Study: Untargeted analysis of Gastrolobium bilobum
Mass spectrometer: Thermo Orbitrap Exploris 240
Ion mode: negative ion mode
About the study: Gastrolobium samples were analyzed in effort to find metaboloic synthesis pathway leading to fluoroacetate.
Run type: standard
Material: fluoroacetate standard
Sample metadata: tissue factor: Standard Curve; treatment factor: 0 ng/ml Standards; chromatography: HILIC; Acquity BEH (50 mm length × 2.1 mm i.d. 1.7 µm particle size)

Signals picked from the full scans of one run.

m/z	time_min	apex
163.914	2.36	6.3e4
234.872	2.36	3.9e4
159.894	2.36	3.4e4
164.895	2.36	2.9e4
408.847	2.36	1.9e5
357.850	2.36	1.1e5
486.789	2.36	9.3e4
226.909	2.36	6.1e4
100.905	2.36	5.8e4
334.823	2.36	5.4e4
165.929	2.36	4.7e4
238.870	2.36	3.7e4
190.843	2.36	3.3e4
156.895	2.36	3.3e4
490.785	2.36	2.2e5
190.888	2.36	8.2e4
239.903	2.36	5.4e4
558.773	2.36	5.3e4
361.841	2.36	3.6e4
344.851	2.37	2.3e5
235.926	2.37	2.0e5
488.789	2.37	1.8e5
410.842	2.37	1.5e5
187.942	2.37	1.1e5
196.922	2.37	1.1e5
150.934	2.37	1.0e5
492.782	2.37	1.0e5
104.929	2.37	9.4e4
285.909	2.37	9.3e4
173.926	2.37	8.3e4
330.830	2.37	7.6e4
412.838	2.37	6.0e4
188.888	2.37	4.8e4
132.935	2.37	4.4e4
160.893	2.37	4.4e4
186.888	2.37	4.0e4
394.834	2.37	3.1e4
130.940	2.37	1.2e5
390.841	2.37	1.1e5
359.845	2.37	1.0e5
362.875	2.37	9.9e4
150.916	2.37	7.5e4
332.827	2.37	6.8e4
556.777	2.37	6.2e4
162.893	2.37	5.9e4
187.889	2.37	5.7e4
346.850	2.37	5.6e4
494.780	2.37	4.0e4
189.889	2.37	3.6e4
129.936	2.37	3.6e4
626.760	2.37	2.4e4
257.913	2.37	2.4e4
312.864	2.37	2.4e4
148.939	2.37	2.4e5
102.934	2.37	2.0e5
392.837	2.37	8.7e4
100.905	2.37	6.8e4
68.996	2.37	5.2e4
390.873	2.37	4.7e4
351.868	2.37	4.3e4
184.890	2.37	4.3e4
198.922	2.37	4.2e4
199.007	2.37	3.3e4
231.924	2.37	3.3e4
491.788	2.37	2.8e4
207.931	2.37	2.7e4
231.939	2.37	2.6e4
388.842	2.37	9.9e4
335.891	2.37	6.8e4
311.169	2.37	4.1e4
355.849	2.37	3.2e4
624.763	2.37	3.1e4
229.874	2.37	2.5e4
209.919	2.38	1.6e5
102.902	2.38	3.2e4
528.783	2.38	2.4e4
478.830	2.38	7.5e4
322.887	2.38	3.9e4
275.880	2.38	3.7e4
66.010	2.38	1.0e5
328.830	2.38	6.6e4
96.020	2.38	4.4e4
149.937	2.38	3.9e4
121.039	2.38	3.5e4
546.818	2.38	2.7e4
224.909	2.38	2.6e4
193.927	2.38	6.5e4
64.946	2.38	2.5e4
396.891	2.38	1.5e5
337.862	2.38	2.7e4
406.847	2.39	1.0e5
474.834	2.39	9.9e4
68.996	2.39	6.6e4
178.904	2.39	2.8e4
174.865	2.39	2.6e4
544.821	2.39	4.3e4
184.984	2.39	2.9e4
398.886	2.39	5.3e4
203.074	2.39	3.3e4
275.906	2.39	3.2e4
